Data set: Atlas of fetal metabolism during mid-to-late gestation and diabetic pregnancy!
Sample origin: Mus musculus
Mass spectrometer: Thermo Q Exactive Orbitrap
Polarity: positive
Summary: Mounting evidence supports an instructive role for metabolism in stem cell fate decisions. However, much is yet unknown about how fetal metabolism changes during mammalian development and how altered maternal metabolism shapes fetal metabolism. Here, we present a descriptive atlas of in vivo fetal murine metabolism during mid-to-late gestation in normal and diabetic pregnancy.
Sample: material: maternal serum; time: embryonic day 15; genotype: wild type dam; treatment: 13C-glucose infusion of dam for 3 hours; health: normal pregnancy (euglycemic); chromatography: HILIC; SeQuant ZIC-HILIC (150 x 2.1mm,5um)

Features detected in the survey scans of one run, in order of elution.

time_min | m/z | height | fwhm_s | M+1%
4.85 | 416.0262 | 2.5e4 | 12 | -
4.85 | 341.0957 | 2.1e4 | 19 | -
4.85 | 150.0452 | 2.0e4 | 34 | -
4.85 | 74.0968 | 1.5e4 | 28 | -
4.90 | 104.0529 | 1.6e5 | 31 | -
4.90 | 118.1044 | 1.2e5 | 22 | -
4.90 | 338.1363 | 7.2e4 | 28 | -
4.90 | 765.2234 | 5.4e4 | 22 | -
4.90 | 213.0746 | 4.9e4 | 22 | -
4.90 | 176.1275 | 4.1e4 | 52 | -
4.90 | 151.0548 | 4.0e4 | 37 | -
4.90 | 102.0550 | 3.4e4 | 61 | -
4.90 | 358.1844 | 3.3e4 | 31 | -
4.90 | 176.1387 | 3.2e4 | 25 | -
4.90 | 315.1658 | 3.2e4 | 19 | -
4.90 | 282.1444 | 2.4e4 | 34 | -
4.90 | 249.0722 | 2.3e4 | 16 | -
4.95 | 150.0392 | 1.2e5 | 18 | -
4.95 | 130.0495 | 1.2e5 | 52 | -
4.95 | 431.1670 | 1.1e5 | 15 | -
4.95 | 205.0667 | 9.3e4 | 30 | -
4.95 | 151.0573 | 9.1e4 | 28 | -
4.95 | 205.1060 | 7.9e4 | 15 | -
4.95 | 249.0599 | 7.8e4 | 12 | -
4.95 | 354.1463 | 6.3e4 | 18 | -
4.95 | 188.0600 | 3.6e4 | 12 | -
4.95 | 336.1908 | 3.4e4 | 18 | -
4.95 | 160.0752 | 2.4e4 | 18 | -
4.95 | 231.1333 | 2.3e4 | 31 | -
4.95 | 198.0756 | 2.1e4 | 28 | -
4.95 | 189.0669 | 2.1e4 | 21 | -
4.95 | 302.1196 | 2.0e4 | 19 | -
4.95 | 111.0552 | 1.9e4 | 25 | -
5.00 | 676.2062 | 2.0e5 | 58 | 44
5.00 | 159.0911 | 1.6e5 | 31 | -
5.00 | 393.1751 | 1.4e5 | 18 | 33
5.00 | 118.0654 | 1.2e5 | 31 | -
5.00 | 150.0100 | 1.0e5 | 37 | -
5.00 | 170.0594 | 1.0e5 | 27 | -
5.00 | 375.2009 | 7.9e4 | 22 | -
5.00 | 205.0884 | 7.4e4 | 24 | -
5.00 | 820.2634 | 6.8e4 | 15 | 42
5.00 | 188.0411 | 4.7e4 | 31 | -
5.00 | 205.0842 | 4.6e4 | 53 | -
5.00 | 169.0577 | 4.0e4 | 12 | -
5.00 | 263.1591 | 3.9e4 | 15 | -
5.00 | 206.0661 | 3.4e4 | 67 | -
5.00 | 205.0566 | 2.7e4 | 24 | -
5.00 | 151.1111 | 2.7e4 | 86 | -
5.00 | 177.0687 | 2.1e4 | 24 | -
5.00 | 76.0397 | 2.0e4 | 31 | -
5.05 | 144.0803 | 2.3e5 | 31 | -
5.05 | 162.1118 | 1.1e5 | 36 | -
5.05 | 173.1278 | 7.8e4 | 33 | -
5.05 | 443.2272 | 6.7e4 | 24 | -
5.05 | 308.1589 | 6.5e4 | 18 | -
5.05 | 278.1697 | 5.9e4 | 18 | -
5.05 | 132.0890 | 5.5e4 | 53 | -
5.05 | 351.1646 | 3.9e4 | 15 | -
5.05 | 182.0806 | 2.8e4 | 28 | -
5.10 | 150.1065 | 1.2e5 | 34 | -
5.10 | 129.0656 | 1.2e5 | 30 | -
5.10 | 205.1743 | 1.2e5 | 24 | -
5.10 | 213.1224 | 1.1e5 | 77 | -
5.10 | 218.1127 | 1.0e5 | 24 | -
5.10 | 119.0159 | 1.0e5 | 28 | -
5.10 | 136.0422 | 8.0e4 | 28 | -
5.10 | 134.1583 | 7.5e4 | 21 | -
5.10 | 206.0939 | 7.5e4 | 27 | -
5.10 | 134.1338 | 6.6e4 | 33 | -
5.10 | 150.0076 | 6.3e4 | 55 | -
5.10 | 192.0964 | 5.9e4 | 43 | -
5.10 | 426.1848 | 5.5e4 | 18 | -
5.10 | 172.0598 | 4.6e4 | 43 | -
5.10 | 427.1221 | 4.2e4 | 21 | -
5.10 | 143.0722 | 3.6e4 | 30 | -
5.10 | 227.0903 | 3.5e4 | 31 | -
5.10 | 281.1412 | 3.4e4 | 46 | -
5.10 | 142.0646 | 3.1e4 | 18 | -
5.10 | 138.0719 | 2.9e4 | 18 | -
5.10 | 98.0965 | 2.4e4 | 24 | -
5.10 | 180.1589 | 2.3e4 | 73 | -
5.10 | 336.1750 | 2.2e4 | 15 | -
5.10 | 197.1124 | 1.9e4 | 21 | -
5.15 | 136.0211 | 6.6e4 | 218 | -
5.15 | 353.1903 | 5.4e4 | 21 | -
5.15 | 205.0162 | 5.4e4 | 33 | -
5.15 | 188.0005 | 3.6e4 | 28 | -
5.15 | 245.1599 | 2.7e4 | 24 | -
5.15 | 135.1141 | 1.8e4 | 24 | -
5.20 | 148.0599 | 1.5e5 | 30 | -
5.20 | 114.0549 | 1.4e5 | 33 | -
5.20 | 201.0215 | 1.4e5 | 18 | -
5.20 | 483.1173 | 1.2e5 | 21 | 18
5.20 | 159.0759 | 8.0e4 | 33 | -
5.20 | 157.0603 | 7.6e4 | 27 | -
5.20 | 509.1140 | 7.2e4 | 21 | -
5.20 | 134.0998 | 6.9e4 | 36 | -
5.20 | 134.0757 | 5.9e4 | 42 | -
5.20 | 428.0792 | 5.3e4 | 15 | -
5.20 | 838.1999 | 5.1e4 | 52 | 56
5.20 | 199.0628 | 4.7e4 | 30 | -
5.20 | 184.0710 | 4.7e4 | 30 | -
5.20 | 450.0940 | 4.3e4 | 33 | -
5.20 | 616.2269 | 3.2e4 | 15 | -
5.20 | 130.0646 | 2.9e4 | 30 | -
5.20 | 827.2090 | 2.7e4 | 15 | -
5.20 | 182.0477 | 2.3e4 | 12 | -
5.20 | 138.0115 | 2.2e4 | 18 | -
5.20 | 297.2888 | 1.8e4 | 33 | -
5.25 | 371.1562 | 1.9e5 | 30 | 18
5.25 | 613.1707 | 1.6e5 | 21 | 34
5.25 | 261.1433 | 1.6e5 | 33 | -
5.25 | 201.1262 | 1.4e5 | 18 | -
5.25 | 201.0811 | 1.2e5 | 30 | -
5.25 | 410.1224 | 9.1e4 | 18 | -
5.25 | 201.0614 | 8.9e4 | 24 | -
5.25 | 532.1896 | 8.9e4 | 15 | -
5.25 | 232.0935 | 8.2e4 | 18 | -
5.25 | 540.1755 | 7.6e4 | 15 | -
5.25 | 509.0400 | 6.7e4 | 30 | -
5.25 | 543.2331 | 6.2e4 | 15 | -
5.25 | 366.1296 | 6.2e4 | 18 | -
5.25 | 201.0595 | 5.3e4 | 27 | -
5.25 | 336.0861 | 5.2e4 | 12 | -
5.25 | 101.0598 | 5.2e4 | 30 | -
5.25 | 412.1380 | 5.2e4 | 27 | -
5.25 | 165.0305 | 4.7e4 | 30 | -
5.25 | 571.0571 | 4.6e4 | 24 | -
5.25 | 382.0912 | 4.0e4 | 24 | -
5.25 | 558.1318 | 3.9e4 | 15 | -
5.25 | 612.1732 | 3.8e4 | 15 | -
5.25 | 347.1200 | 3.7e4 | 15 | -
5.25 | 605.1842 | 3.6e4 | 18 | -
5.25 | 630.1105 | 3.4e4 | 18 | -
5.25 | 232.1171 | 3.0e4 | 46 | -
5.25 | 101.0711 | 2.9e4 | 214 | -
5.25 | 455.1783 | 2.3e4 | 24 | -
5.25 | 183.0411 | 2.0e4 | 12 | -
5.30 | 239.0071 | 2.0e5 | 33 | -
5.30 | 431.0629 | 1.9e5 | 30 | 11
5.30 | 279.0284 | 1.9e5 | 24 | -
5.30 | 623.1217 | 1.7e5 | 24 | 19
5.30 | 444.1358 | 1.7e5 | 24 | 18
5.30 | 147.1123 | 1.3e5 | 36 | -
5.30 | 631.1076 | 1.3e5 | 24 | -
5.30 | 119.0701 | 1.1e5 | 27 | -
5.30 | 409.0813 | 1.1e5 | 21 | -
5.30 | 439.0511 | 1.0e5 | 30 | -
5.30 | 152.0468 | 9.2e4 | 226 | -
5.30 | 295.1277 | 8.5e4 | 27 | -
5.30 | 430.0667 | 6.7e4 | 24 | -
5.30 | 301.0101 | 6.7e4 | 55 | -
5.30 | 653.0892 | 6.0e4 | 33 | -
5.30 | 194.0477 | 5.0e4 | 27 | -
5.30 | 322.0512 | 5.0e4 | 24 | -
5.30 | 205.0811 | 4.7e4 | 30 | -
5.30 | 304.1739 | 4.3e4 | 33 | -
5.30 | 642.1500 | 4.0e4 | 24 | -
5.30 | 408.0857 | 3.8e4 | 21 | -
5.30 | 634.1639 | 3.7e4 | 27 | -
5.30 | 447.0365 | 3.4e4 | 21 | -
5.30 | 134.1359 | 3.2e4 | 21 | -
5.30 | 263.1227 | 3.1e4 | 27 | -
5.30 | 208.0596 | 3.1e4 | 36 | -
5.30 | 469.0479 | 3.0e4 | 15 | -
5.30 | 212.1373 | 2.8e4 | 43 | -
5.30 | 461.1876 | 2.7e4 | 12 | -
5.30 | 287.0142 | 2.5e4 | 24 | -
5.30 | 320.1090 | 2.5e4 | 15 | -
5.30 | 217.0811 | 1.7e4 | 61 | -
5.36 | 348.1402 | 2.9e5 | 24 | 13
5.36 | 645.1034 | 2.0e5 | 30 | 18
5.36 | 201.0191 | 1.3e5 | 33 | -
5.36 | 200.9770 | 1.1e5 | 27 | -
5.36 | 501.0545 | 9.2e4 | 30 | -
5.36 | 146.0265 | 7.8e4 | 117 | -
5.36 | 527.0508 | 5.7e4 | 37 | -
5.36 | 170.0318 | 5.5e4 | 15 | -
5.36 | 306.1645 | 5.1e4 | 27 | -
5.36 | 313.1744 | 4.0e4 | 118 | -
5.36 | 483.0441 | 3.8e4 | 24 | -
5.36 | 661.0768 | 3.7e4 | 24 | -
5.36 | 201.0330 | 3.7e4 | 18 | -
5.36 | 170.0827 | 3.7e4 | 21 | -
5.36 | 212.0761 | 3.5e4 | 40 | -
5.36 | 512.1445 | 2.7e4 | 21 | -
5.36 | 538.0935 | 2.5e4 | 49 | -
5.36 | 238.1275 | 2.4e4 | 27 | -
5.36 | 201.0687 | 2.4e4 | 15 | -
5.36 | 203.1020 | 1.9e4 | 27 | -
5.36 | 160.9660 | 1.7e4 | 24 | -
5.40 | 222.0963 | 2.0e5 | 43 | -
5.40 | 282.1184 | 1.9e5 | 27 | 10
5.40 | 816.2182 | 1.8e5 | 30 | 45
5.40 | 204.0860 | 1.7e5 | 40 | -
5.40 | 518.1741 | 1.3e5 | 18 | -
5.40 | 526.1597 | 1.2e5 | 18 | -
5.40 | 182.1017 | 1.1e5 | 27 | -
5.40 | 170.1158 | 9.2e4 | 43 | -
